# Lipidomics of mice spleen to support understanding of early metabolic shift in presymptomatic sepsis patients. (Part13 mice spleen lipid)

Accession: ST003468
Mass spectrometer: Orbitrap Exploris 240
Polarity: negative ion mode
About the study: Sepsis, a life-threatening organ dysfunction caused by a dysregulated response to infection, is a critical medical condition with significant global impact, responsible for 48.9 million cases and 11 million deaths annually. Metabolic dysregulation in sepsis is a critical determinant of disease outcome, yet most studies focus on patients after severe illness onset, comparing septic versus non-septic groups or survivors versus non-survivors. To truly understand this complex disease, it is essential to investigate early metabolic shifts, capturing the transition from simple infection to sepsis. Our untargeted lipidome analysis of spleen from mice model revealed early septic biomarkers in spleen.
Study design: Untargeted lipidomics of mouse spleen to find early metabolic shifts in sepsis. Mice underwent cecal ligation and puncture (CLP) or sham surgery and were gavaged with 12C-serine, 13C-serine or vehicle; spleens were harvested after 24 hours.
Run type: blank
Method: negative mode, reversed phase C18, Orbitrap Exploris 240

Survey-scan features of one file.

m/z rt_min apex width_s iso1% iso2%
322.904 17.77 2.6e4 49 - -
488.886 17.77 2.5e4 16 - -
340.899 17.77 2.3e4 9 - -
358.860 17.78 2.7e4 17 - -
242.176 17.78 2.3e4 18 - -
608.193 17.79 2.5e4 24 - -
630.810 17.79 2.3e4 5 - -
494.245 17.81 2.7e4 53 - -
484.834 17.81 2.6e4 84 - -
525.144 17.81 2.4e4 10 - -
220.814 17.82 2.6e4 15 - -
274.982 17.82 2.2e4 13 - -
253.965 17.83 2.3e4 5 - -
227.931 17.84 2.4e4 27 - -
355.158 17.84 2.3e4 11 - -
576.175 17.85 2.9e4 20 - -
692.790 17.85 2.4e4 11 - -
653.815 17.86 2.9e4 25 - -
489.214 17.86 2.6e4 37 - -
556.874 17.86 2.4e4 22 - -
245.893 17.86 2.3e4 44 - -
475.886 17.87 3.1e4 9 - -
705.821 17.87 3.0e4 49 - -
523.850 17.87 2.9e4 40 - -
240.059 17.87 2.8e4 19 - -
342.969 17.87 2.5e4 30 - -
322.893 17.87 2.3e4 5 - -
799.821 17.88 2.8e4 15 - -
562.823 17.89 3.4e4 4 - -
677.545 17.89 2.4e4 9 - -
780.826 17.89 2.4e4 7 - -
387.875 17.89 2.3e4 59 - -
404.882 17.89 2.2e4 11 - -
445.085 17.89 2.2e4 12 - -
458.129 17.90 2.5e4 5 - -
606.195 17.92 2.4e4 5 - -
642.837 17.92 2.3e4 6 - -
203.060 17.94 2.7e4 15 - -
385.938 17.94 2.6e4 19 - -
1103.882 17.94 2.5e4 7 - -
453.867 17.94 2.5e4 19 - -
631.823 17.94 2.4e4 9 - -
517.112 17.95 3.1e4 8 - -
239.067 17.95 2.7e4 111 - -
734.829 17.95 2.7e4 26 - -
488.887 17.96 2.6e4 19 - -
543.845 17.97 3.2e4 29 - -
394.175 17.97 2.7e4 15 - -
307.923 17.97 2.7e4 4 - -
317.892 17.97 2.4e4 8 - -
218.934 17.98 2.7e4 17 - -
559.819 17.98 2.6e4 9 - -
571.869 17.98 2.5e4 28 - -
789.789 17.98 2.4e4 6 - -
856.764 17.98 2.3e4 6 - -
666.060 17.99 3.1e4 56 - -
619.224 18.00 2.3e4 17 - -
201.941 18.01 3.0e4 49 - -
773.810 18.01 3.0e4 31 - -
720.791 18.01 2.6e4 15 - -
630.811 18.03 2.7e4 7 - -
788.778 18.03 2.4e4 9 - -
359.875 18.04 2.9e4 18 - -
370.002 18.04 2.6e4 4 - -
802.815 18.04 2.3e4 7 - -
1101.878 18.05 3.5e4 11 - -
617.227 18.05 3.3e4 18 - -
657.828 18.05 3.1e4 27 - -
689.848 18.05 2.9e4 46 - -
492.821 18.05 2.3e4 5 - -
679.819 18.07 3.1e4 18 - -
364.939 18.07 3.0e4 12 - -
584.206 18.07 2.6e4 9 - -
877.216 18.07 2.4e4 15 - -
218.817 18.07 2.3e4 18 - -
313.164 18.08 2.4e4 22 - -
405.267 18.08 2.2e4 6 - -
798.806 18.09 2.7e4 20 - -
648.854 18.09 2.7e4 21 - -
529.869 18.09 2.7e4 3 - -
716.841 18.09 2.4e4 3 - -
208.936 18.09 2.4e4 29 - -
871.818 18.11 2.8e4 8 - -
410.956 18.11 2.4e4 14 - -
250.982 18.13 2.9e4 30 - -
416.846 18.13 2.9e4 16 - -
322.904 18.13 2.5e4 14 - -
490.823 18.13 2.4e4 10 - -
659.825 18.14 3.4e4 82 - -
227.931 18.14 2.4e4 45 - -
506.132 18.15 3.2e4 76 - -
727.813 18.15 2.9e4 23 - -
712.839 18.15 2.8e4 16 - -
399.927 18.15 2.6e4 18 - -
355.158 18.15 2.5e4 25 - -
475.886 18.16 2.6e4 32 - -
731.177 18.16 2.4e4 5 - -
599.870 18.17 4.2e4 70 - -
805.625 18.17 3.1e4 12 - -
530.867 18.17 2.9e4 37 - -
517.112 18.17 2.7e4 13 - -
254.101 18.17 2.3e4 19 - -
419.320 18.18 2.6e4 19 - -
463.114 18.18 2.3e4 15 - -
437.892 18.19 2.6e4 30 - -
772.801 18.19 2.4e4 48 - -
597.857 18.19 2.4e4 9 - -
637.833 18.20 3.0e4 24 - -
230.843 18.20 2.6e4 14 - -
574.849 18.20 2.4e4 9 - -
677.545 18.21 2.8e4 8 - -
250.145 18.21 2.4e4 15 - -
495.849 18.21 2.3e4 10 - -
438.874 18.22 2.3e4 57 - -
720.791 18.22 2.3e4 13 - -
202.940 18.23 2.9e4 16 - -
462.880 18.23 2.3e4 17 - -
394.175 18.25 2.6e4 18 - -
716.841 18.26 3.0e4 6 - -
449.855 18.26 2.4e4 13 - -
227.491 18.26 2.3e4 5 - -
597.134 18.27 2.5e4 17 - -
804.197 18.28 3.2e4 7 - -
240.059 18.28 2.9e4 12 - -
494.835 18.28 2.6e4 14 - -
626.798 18.28 2.6e4 10 - -
359.875 18.28 2.4e4 8 - -
364.940 18.29 2.7e4 10 - -
773.810 18.29 2.5e4 14 - -
488.886 18.29 2.4e4 8 - -
341.109 18.29 2.4e4 17 - -
452.884 18.31 2.7e4 17 - -
327.180 18.31 2.4e4 18 - -
525.144 18.33 2.9e4 17 - -
591.837 18.33 2.8e4 58 - -
385.953 18.33 2.4e4 15 - -
433.128 18.33 2.3e4 24 - -
342.969 18.34 2.7e4 26 - -
556.874 18.34 2.4e4 34 - -
747.805 18.35 2.3e4 9 - -
293.885 18.37 2.4e4 9 - -
281.950 18.39 5.2e4 91 - -
529.869 18.39 2.9e4 9 - -
466.161 18.39 2.4e4 7 - -
232.932 18.39 2.4e4 17 - -
515.133 18.40 3.0e4 3 - -
597.135 18.40 2.8e4 5 - -
558.810 18.41 3.1e4 7 - -
662.830 18.42 4.7e4 23 - -
433.871 18.42 2.3e4 16 - -
262.892 18.43 2.4e4 41 - -
798.806 18.43 2.3e4 11 - -
253.965 18.43 2.2e4 23 - -
277.067 18.44 2.5e4 18 - -
581.526 18.46 4.0e4 117 - -
449.312 18.46 3.9e4 57 - -
626.549 18.46 2.3e4 3 - -
523.850 18.47 4.2e4 15 - -
383.143 18.47 3.6e4 9 - -
515.114 18.47 3.0e4 9 - -
720.790 18.47 2.7e4 9 - -
420.899 18.47 2.6e4 34 - -
642.835 18.47 2.4e4 5 - -
611.832 18.49 3.1e4 41 - -
701.809 18.49 3.0e4 54 - -
424.177 18.50 2.9e4 13 - -
638.824 18.50 2.8e4 18 - -
877.215 18.50 2.4e4 11 - -
410.956 18.51 2.6e4 13 - -
381.958 18.51 2.4e4 16 - -
867.807 18.51 2.3e4 14 - -
655.159 18.52 3.4e4 36 - -
394.891 18.52 2.8e4 23 - -
399.927 18.52 2.7e4 15 - -
854.830 18.52 2.3e4 19 - -
315.075 18.54 2.7e4 34 - -
520.872 18.54 2.6e4 5 - -
649.798 18.54 2.2e4 9 - -
595.122 18.55 2.9e4 77 - -
734.829 18.55 2.8e4 7 - -
517.112 18.55 2.5e4 9 - -
220.871 18.55 2.2e4 8 - -
501.859 18.56 2.5e4 22 - -
620.810 18.56 2.3e4 9 - -
500.141 18.57 2.6e4 12 - -
466.161 18.57 2.4e4 5 - -
689.847 18.58 3.2e4 15 - -
735.844 18.58 2.7e4 13 - -
545.187 18.58 2.5e4 5 - -
227.491 18.58 2.3e4 3 - -
804.197 18.60 2.9e4 40 - -
706.811 18.60 2.3e4 9 - -
459.326 18.61 2.8e4 6 - -
444.105 18.61 2.6e4 14 - -
660.840 18.61 2.5e4 20 - -
808.834 18.61 2.4e4 8 - -
720.791 18.62 3.2e4 9 - -
240.059 18.62 3.1e4 49 - -
484.834 18.62 2.6e4 8 - -
358.860 18.62 2.5e4 41 - -
516.827 18.62 2.4e4 8 - -
745.138 18.63 2.5e4 90 - -
453.925 18.63 2.5e4 19 - -
485.910 18.63 2.4e4 10 - -
716.840 18.65 2.3e4 13 - -
799.821 18.66 3.3e4 45 - -
529.869 18.66 2.7e4 17 - -
307.923 18.66 2.4e4 6 - -
776.813 18.67 3.2e4 32 - -
576.174 18.67 2.8e4 24 - -
327.180 18.67 2.5e4 11 - -
313.165 18.67 2.3e4 15 - -
543.845 18.68 2.7e4 24 - -
517.112 18.68 2.6e4 40 - -
860.849 18.68 2.3e4 5 - -
769.797 18.69 3.0e4 20 - -
417.899 18.69 2.4e4 15 - -
351.941 18.73 3.2e4 27 - -
666.842 18.73 2.4e4 8 - -
369.127 18.74 3.7e4 86 - -
720.790 18.75 3.1e4 4 - -
342.969 18.75 2.4e4 17 - -
390.880 18.76 2.6e4 14 - -
492.821 18.76 2.4e4 45 - -
634.890 18.77 2.8e4 33 - -
626.798 18.77 2.6e4 13 - -
840.789 18.77 2.4e4 8 - -
620.810 18.77 2.4e4 7 - -
523.850 18.77 2.4e4 14 - -
487.306 18.78 2.3e4 7 - -
636.213 18.79 2.4e4 7 - -
525.144 18.79 2.2e4 9 - -
293.179 18.80 5.1e4 7 - -
554.890 18.80 2.8e4 19 - -
798.807 18.80 2.5e4 11 - -
408.886 18.80 2.4e4 25 - -
666.060 18.82 2.6e4 22 - -
385.879 18.83 2.9e4 22 - -
223.985 18.84 5.4e4 78 - -
597.134 18.84 2.6e4 22 - -
592.853 18.84 2.5e4 32 - -
309.174 18.85 4.1e4 41 - -
629.828 18.86 2.3e4 9 - -
850.818 18.86 2.3e4 9 - -
223.886 18.87 3.3e4 22 - -
689.848 18.87 2.6e4 5 - -
569.846 18.88 2.8e4 31 - -
611.832 18.88 2.8e4 23 - -
259.897 18.88 2.7e4 29 - -
655.159 18.88 2.6e4 12 - -
583.118 18.89 3.0e4 20 - -
486.903 18.89 2.7e4 23 - -
253.965 18.89 2.4e4 7 - -
359.973 18.90 2.8e4 66 - -
637.833 18.90 2.4e4 45 - -
458.129 18.90 2.3e4 26 - -
241.056 18.91 2.6e4 55 - -
877.215 18.91 2.5e4 3 - -
437.892 18.91 2.4e4 6 - -
320.875 18.92 3.3e4 35 - -
720.790 18.94 3.4e4 14 - -
307.935 18.94 2.7e4 99 - -
515.113 18.94 2.6e4 22 - -
521.854 18.94 2.5e4 14 - -
788.779 18.94 2.4e4 15 - -
416.846 18.95 3.1e4 105 - -
485.911 18.95 2.8e4 21 - -
227.492 18.95 2.6e4 28 - -
455.862 18.95 2.2e4 5 - -
305.216 18.96 4.0e4 28 - -
606.195 18.96 3.4e4 63 - -
808.834 18.96 3.2e4 7 - -
388.891 18.96 3.1e4 36 - -
500.141 18.96 2.8e4 18 - -
334.956 18.96 2.6e4 9 - -
789.790 18.97 3.0e4 5 - -
534.156 18.97 2.9e4 62 - -
427.862 18.98 2.9e4 35 - -
446.103 18.98 2.6e4 62 - -
552.822 18.98 2.5e4 36 - -
315.041 18.99 4.9e4 28 - -
396.146 18.99 4.4e4 55 - -
410.812 18.99 3.1e4 23 - -
342.969 18.99 2.6e4 10 - -
218.817 18.99 2.3e4 15 - -
365.140 19.00 4.5e4 62 - -
652.802 19.00 3.5e4 35 - -
253.965 19.00 2.9e4 15 - -
248.922 19.00 2.7e4 28 - -
490.824 19.00 2.6e4 30 - -
399.927 19.01 3.0e4 64 - -
596.164 19.01 2.9e4 13 - -
242.176 19.01 2.7e4 42 - -
516.827 19.01 2.3e4 26 - -
487.306 19.02 2.3e4 8 - -
327.180 19.05 2.7e4 16 - -
339.915 19.07 3.9e4 54 - -
420.899 19.07 2.3e4 22 - -
341.913 19.08 3.4e4 19 - -
245.893 19.08 2.8e4 60 - -
701.809 19.08 2.8e4 9 - -
745.138 19.08 2.7e4 10 - -
757.836 19.08 2.5e4 12 - -
313.164 19.08 2.3e4 25 - -
422.230 19.09 3.5e4 44 - -
341.109 19.09 2.3e4 35 - -
523.850 19.09 2.3e4 10 - -
436.895 19.09 2.3e4 7 - -
417.899 19.09 2.3e4 16 - -
576.174 19.10 3.2e4 21 - -
799.820 19.10 2.7e4 22 - -
536.153 19.11 3.2e4 61 - -
452.003 19.11 2.3e4 6 - -
284.899 19.13 3.2e4 17 - -
410.956 19.14 2.9e4 38 - -
444.105 19.14 2.9e4 32 - -
592.854 19.14 2.6e4 9 - -
315.877 19.16 4.1e4 43 - -
617.226 19.17 3.1e4 55 - -
380.159 19.17 2.7e4 28 - -
569.847 19.17 2.7e4 5 - -
424.834 19.17 2.2e4 10 - -
274.982 19.18 4.3e4 3 - -
424.178 19.18 2.6e4 18 - -
327.180 19.18 2.4e4 6 - -
266.968 19.19 3.8e4 28 - -
660.840 19.19 2.8e4 36 - -
506.132 19.19 2.7e4 30 - -
808.834 19.19 2.3e4 4 - -
530.867 19.20 2.7e4 8 - -
322.872 19.20 2.4e4 68 - -
659.824 19.21 2.8e4 18 - -
614.225 19.21 2.6e4 10 - -
646.243 19.21 2.5e4 7 - -
273.918 19.22 4.3e4 60 - -
543.162 19.22 2.3e4 18 - -
492.362 19.23 5.2e4 25 - -
232.932 19.23 3.5e4 47 - -
484.833 19.23 2.9e4 33 - -
597.134 19.23 2.9e4 12 - -
677.544 19.24 2.6e4 11 - -
254.101 19.25 3.5e4 79 - -
544.862 19.25 3.0e4 12 - -
508.877 19.25 2.8e4 37 - -
587.827 19.28 2.3e4 10 - -
425.865 19.30 4.7e4 51 - -
372.903 19.30 2.6e4 19 - -
313.880 19.31 5.5e4 178 - -
271.228 19.31 2.9e4 21 - -
316.909 19.31 2.7e4 37 - -
390.880 19.32 2.7e4 18 - -
589.841 19.32 2.7e4 7 - -
417.924 19.32 2.4e4 19 - -
463.114 19.32 2.2e4 7 - -
745.138 19.33 3.4e4 10 - -
665.843 19.33 2.7e4 18 - -
840.789 19.33 2.4e4 12 - -
405.267 19.33 2.3e4 18 - -
359.875 19.34 3.4e4 93 - -
352.853 19.34 3.0e4 12 - -
385.953 19.34 2.6e4 11 - -
370.886 19.34 2.4e4 27 - -
227.495 19.34 2.4e4 33 - -
340.899 19.35 2.9e4 33 - -
629.828 19.35 2.8e4 17 - -
240.059 19.35 2.8e4 8 - -
333.135 19.35 2.3e4 8 - -
209.079 19.36 5.0e4 38 - -
694.785 19.36 3.1e4 14 - -
535.289 19.36 2.7e4 17 - -
620.809 19.36 2.7e4 22 - -
242.176 19.36 2.7e4 6 - -
804.198 19.36 2.6e4 9 - -
585.830 19.37 4.6e4 37 - -
410.162 19.37 4.0e4 51 - -
569.847 19.37 2.5e4 22 - -
560.808 19.38 2.6e4 51 - -
626.798 19.40 3.1e4 34 - -
345.171 19.40 2.7e4 20 - -
776.813 19.40 2.5e4 18 - -
239.067 19.41 2.5e4 13 - -
516.827 19.42 2.7e4 9 - -
344.998 19.42 2.5e4 26 - -
554.891 19.42 2.3e4 18 - -
356.846 19.42 2.3e4 5 - -
591.838 19.43 2.3e4 15 - -
594.167 19.44 3.9e4 76 - -
381.868 19.44 3.7e4 34 - -
486.903 19.45 3.0e4 20 - -
847.813 19.45 2.9e4 8 - -
877.215 19.45 2.7e4 24 - -
795.801 19.45 2.4e4 11 - -
201.071 19.46 4.0e4 29 - -
727.813 19.46 3.1e4 15 - -
388.891 19.46 2.9e4 36 - -
523.850 19.46 2.9e4 18 - -
788.778 19.46 2.8e4 34 - -
728.827 19.46 2.3e4 14 - -
697.816 19.47 2.7e4 12 - -
252.916 19.47 2.7e4 26 - -
